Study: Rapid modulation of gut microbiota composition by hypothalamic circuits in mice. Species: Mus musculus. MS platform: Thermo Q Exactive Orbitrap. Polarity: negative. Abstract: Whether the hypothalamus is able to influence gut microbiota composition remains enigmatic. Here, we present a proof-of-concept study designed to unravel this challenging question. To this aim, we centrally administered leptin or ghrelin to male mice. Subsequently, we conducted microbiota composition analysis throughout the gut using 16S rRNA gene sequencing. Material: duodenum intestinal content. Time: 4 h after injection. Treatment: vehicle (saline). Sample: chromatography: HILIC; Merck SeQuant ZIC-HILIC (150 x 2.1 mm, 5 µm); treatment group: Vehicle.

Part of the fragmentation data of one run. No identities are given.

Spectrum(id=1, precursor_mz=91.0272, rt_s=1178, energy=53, peak_list=[(61.5912,81),(67.4890,86),(68.9532,95),(70.0685,100),(80.7482,96)])

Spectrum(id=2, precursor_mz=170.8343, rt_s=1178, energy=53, peak_list=[(54.0835,35),(91.9925,69),(118.0079,44),(126.8823,100),(170.8349,51)])

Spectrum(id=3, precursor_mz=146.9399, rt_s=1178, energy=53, peak_list=[(61.9884,100)])

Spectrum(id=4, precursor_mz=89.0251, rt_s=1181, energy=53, peak_list=[(59.0083,1),(71.0140,4),(87.0094,3),(89.0251,100)])

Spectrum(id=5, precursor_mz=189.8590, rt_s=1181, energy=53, peak_list=[(61.9883,100),(91.9911,2),(143.8666,60),(161.8772,38),(189.8595,6)])

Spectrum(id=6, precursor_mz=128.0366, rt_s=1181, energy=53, peak_list=[(56.9647,5),(56.9790,5),(57.9802,6),(128.0368,100)])

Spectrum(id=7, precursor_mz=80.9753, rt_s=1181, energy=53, peak_list=[(56.2108,100)])

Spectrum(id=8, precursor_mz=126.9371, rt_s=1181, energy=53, peak_list=[(55.6119,9),(62.7287,10),(82.9466,100),(84.0904,10),(91.9908,11),(104.3130,9)])

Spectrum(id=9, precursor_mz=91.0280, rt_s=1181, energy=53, peak_list=[(50.9625,89),(52.9471,79),(53.0665,74),(53.8925,73),(55.9558,74),(57.0713,76),(59.0860,67),(59.9597,75),(60.9959,72),(63.0851,80),(75.9418,73),(81.0256,86),(81.0620,78),(83.8860,100),(85.9699,94)])

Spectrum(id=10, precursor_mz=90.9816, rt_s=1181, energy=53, peak_list=[(50.6386,69),(53.5471,75),(62.8055,93),(66.4873,92),(67.2048,89),(70.2786,82),(70.8326,100),(87.3417,83),(87.7738,86),(89.3033,76)])

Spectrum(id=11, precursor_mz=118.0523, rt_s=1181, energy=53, peak_list=[(72.0096,78),(74.0252,83),(79.0761,64),(91.9893,100)])

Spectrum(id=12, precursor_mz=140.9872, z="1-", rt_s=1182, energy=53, peak_list=[(51.2654,52),(86.7242,86),(90.2415,53),(91.4605,60),(91.9926,100)])

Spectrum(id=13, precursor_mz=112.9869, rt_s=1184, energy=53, peak_list=[(68.9958,100),(112.9872,4)])

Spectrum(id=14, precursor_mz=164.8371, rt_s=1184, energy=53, peak_list=[(78.9594,18),(85.1163,9),(91.9910,13),(164.8373,100)])

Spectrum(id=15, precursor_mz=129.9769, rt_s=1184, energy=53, peak_list=[(61.9883,100),(91.9885,4),(91.9932,3),(97.8786,3),(122.9477,4)])

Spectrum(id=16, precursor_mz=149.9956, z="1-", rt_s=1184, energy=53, peak_list=[(54.1481,64),(61.3533,70),(65.8418,66),(75.3519,81),(77.9601,80),(82.9786,77),(90.6379,77),(145.6281,77),(149.9956,100)])

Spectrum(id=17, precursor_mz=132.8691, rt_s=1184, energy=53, peak_list=[(64.0023,17),(68.9961,57),(71.0141,28),(83.9795,14),(115.0053,27),(128.1243,15),(132.8692,100)])

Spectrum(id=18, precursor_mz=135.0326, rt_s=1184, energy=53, peak_list=[(65.0145,39),(66.0098,18),(89.0253,26),(92.0262,100),(135.0331,43)])

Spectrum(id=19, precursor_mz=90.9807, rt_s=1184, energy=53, peak_list=[(51.7964,100),(54.3641,99)])

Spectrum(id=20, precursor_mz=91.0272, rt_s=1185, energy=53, peak_list=[(50.7205,72),(51.1274,66),(51.1299,74),(52.0306,74),(56.5974,76),(60.5339,69),(61.4572,77),(73.4949,100),(78.4831,75)])

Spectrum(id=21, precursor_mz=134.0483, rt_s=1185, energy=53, peak_list=[(65.0144,15),(92.0269,29),(107.0375,58),(134.0487,100)])

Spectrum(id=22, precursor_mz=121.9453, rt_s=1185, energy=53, peak_list=[(61.9883,100),(91.9907,17),(94.0307,22)])

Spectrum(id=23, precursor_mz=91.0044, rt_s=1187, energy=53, peak_list=[(53.3871,82),(53.7067,78),(56.9648,94),(59.6553,93),(61.6834,83),(64.8727,96),(84.8267,99),(87.8887,100)])

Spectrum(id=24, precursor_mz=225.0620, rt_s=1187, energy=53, peak_list=[(61.9883,100),(89.0251,37),(104.9295,83),(144.8414,35)])

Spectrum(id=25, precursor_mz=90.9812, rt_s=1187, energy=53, peak_list=[(54.5605,56),(55.3399,55),(55.9792,57),(56.9512,65),(61.5051,72),(66.3589,65),(67.6268,64),(78.5514,100)])

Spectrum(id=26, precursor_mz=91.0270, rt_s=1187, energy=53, peak_list=[(51.7565,90),(58.2112,90),(60.4077,96),(64.8661,100)])

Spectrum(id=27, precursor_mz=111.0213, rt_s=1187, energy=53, peak_list=[(59.7140,35),(61.6522,37),(68.2573,35),(75.8453,37),(78.9594,100),(111.0216,55)])

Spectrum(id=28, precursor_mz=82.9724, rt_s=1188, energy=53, peak_list=[(66.2937,100)])

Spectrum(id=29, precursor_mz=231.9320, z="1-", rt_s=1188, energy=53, peak_list=[(61.9883,100),(91.9932,17),(99.9272,20),(99.9627,17),(166.2083,20),(218.7794,19)])

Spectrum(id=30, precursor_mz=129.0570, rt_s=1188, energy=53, peak_list=[(80.0974,21),(84.9436,100),(84.9898,19),(91.9916,32),(103.0849,20),(129.0582,20)])

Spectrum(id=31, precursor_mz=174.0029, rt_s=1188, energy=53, peak_list=[(61.9884,100),(91.9915,17),(127.1325,9),(153.1835,10),(169.0979,10)])

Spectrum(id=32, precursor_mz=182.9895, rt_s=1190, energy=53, peak_list=[(68.9959,100),(112.9871,25)])

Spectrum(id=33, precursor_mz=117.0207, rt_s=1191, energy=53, peak_list=[(71.3902,15),(73.0297,100),(90.0920,16),(91.9919,21)])

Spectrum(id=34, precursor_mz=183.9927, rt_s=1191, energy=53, peak_list=[(57.8919,9),(57.9757,31),(65.9889,10),(68.9958,100),(69.9959,9),(69.9991,52),(113.9902,20),(119.9654,10),(153.9650,11)])

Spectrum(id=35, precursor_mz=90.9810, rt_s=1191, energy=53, peak_list=[(55.4103,99),(57.3198,100),(71.6324,94),(77.7152,90)])

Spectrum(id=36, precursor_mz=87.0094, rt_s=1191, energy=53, peak_list=[(52.2811,96),(56.1557,90),(57.8547,100),(61.2646,92),(61.9838,90)])

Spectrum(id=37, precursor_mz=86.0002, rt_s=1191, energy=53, peak_list=[(55.3366,34),(55.5259,30),(58.9294,29),(86.0003,100)])

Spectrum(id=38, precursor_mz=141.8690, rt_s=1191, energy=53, peak_list=[(51.4351,68),(54.3885,69),(54.6385,79),(60.4494,82),(75.8882,87),(134.7870,100)])

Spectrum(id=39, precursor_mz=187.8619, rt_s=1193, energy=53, peak_list=[(61.9883,100),(141.8695,65),(159.8800,42),(187.8618,6)])

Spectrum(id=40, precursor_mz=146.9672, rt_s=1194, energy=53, peak_list=[(61.9884,100)])

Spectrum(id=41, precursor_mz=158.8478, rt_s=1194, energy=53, peak_list=[(55.3185,39),(56.9496,43),(91.9928,79),(111.4150,51),(132.3070,52),(133.4887,56),(158.8480,100)])

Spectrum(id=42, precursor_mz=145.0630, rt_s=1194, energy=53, peak_list=[(50.3995,51),(50.9128,47),(79.1403,58),(91.9888,100),(91.9937,99)])

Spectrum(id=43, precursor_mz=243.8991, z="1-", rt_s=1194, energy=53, peak_list=[(56.0282,18),(61.9884,100),(86.0551,19),(91.9916,28),(221.8019,21)])

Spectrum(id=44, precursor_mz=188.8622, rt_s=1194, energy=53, peak_list=[(61.9884,100),(91.9898,18),(140.0089,18),(142.8702,17),(145.9150,17),(160.8821,20)])

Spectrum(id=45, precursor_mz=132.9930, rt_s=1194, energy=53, peak_list=[(68.9958,100),(71.0139,43),(76.9720,21),(80.9087,22),(81.0273,23),(84.0382,21),(91.9919,28),(115.0052,68),(121.8636,24)])

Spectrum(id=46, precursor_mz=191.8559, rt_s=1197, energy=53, peak_list=[(58.0504,6),(61.9884,100),(63.9929,5),(69.0768,6),(91.9902,7),(145.8634,49),(163.8737,33)])

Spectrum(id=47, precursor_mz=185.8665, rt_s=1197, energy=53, peak_list=[(54.9678,11),(61.9883,100),(62.9610,11),(91.9913,30),(119.1565,12),(129.9379,12),(139.8745,89),(157.8844,48)])

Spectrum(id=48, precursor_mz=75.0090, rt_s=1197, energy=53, peak_list=[(58.7355,10),(62.0307,11),(69.5207,11),(71.7660,11),(75.0090,100)])

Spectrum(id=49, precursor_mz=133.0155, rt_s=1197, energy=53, peak_list=[(68.0590,26),(68.9958,100),(71.0140,52),(91.9908,54),(115.0051,65)])

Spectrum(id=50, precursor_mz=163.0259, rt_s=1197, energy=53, peak_list=[(53.0694,21),(61.9884,100),(138.9087,24)])

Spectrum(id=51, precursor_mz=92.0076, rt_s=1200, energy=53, peak_list=[(58.4674,100),(66.2815,81),(74.0573,78),(79.9113,79),(79.9629,82),(84.7897,82)])

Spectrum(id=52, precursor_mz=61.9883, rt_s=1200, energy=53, peak_list=[(61.9883,100)])

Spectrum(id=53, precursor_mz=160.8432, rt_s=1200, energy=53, peak_list=[(91.9884,3),(91.9935,3),(95.9305,2),(160.8435,100)])

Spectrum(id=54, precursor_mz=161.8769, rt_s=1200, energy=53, peak_list=[(61.9282,20),(61.9885,23),(129.1375,22),(143.8664,100),(159.0634,23),(161.8764,50)])

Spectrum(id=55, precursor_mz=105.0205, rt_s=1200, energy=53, peak_list=[(54.0055,11),(55.4774,10),(59.0137,100),(68.2854,11),(72.0284,11)])

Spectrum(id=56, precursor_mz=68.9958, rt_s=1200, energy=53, peak_list=[(54.1077,81),(60.8159,100),(64.4019,85)])

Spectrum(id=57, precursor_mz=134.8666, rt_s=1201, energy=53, peak_list=[(52.0292,8),(65.0146,40),(66.0097,16),(73.9842,9),(89.0252,47),(91.9925,13),(92.0263,100),(134.8668,70)])

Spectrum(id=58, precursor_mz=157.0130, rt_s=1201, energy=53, peak_list=[(52.8335,28),(54.4487,25),(66.7951,29),(74.4232,29),(79.6003,29),(83.7179,27),(83.8494,24),(89.0253,100)])

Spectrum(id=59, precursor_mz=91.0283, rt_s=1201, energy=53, peak_list=[(51.6347,70),(53.7632,82),(57.3471,100),(69.5146,92)])

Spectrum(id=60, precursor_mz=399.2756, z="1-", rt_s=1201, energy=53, peak_list=[(91.9910,100),(96.9604,30),(154.8404,29),(184.1134,27),(184.2255,29),(348.2642,29)])
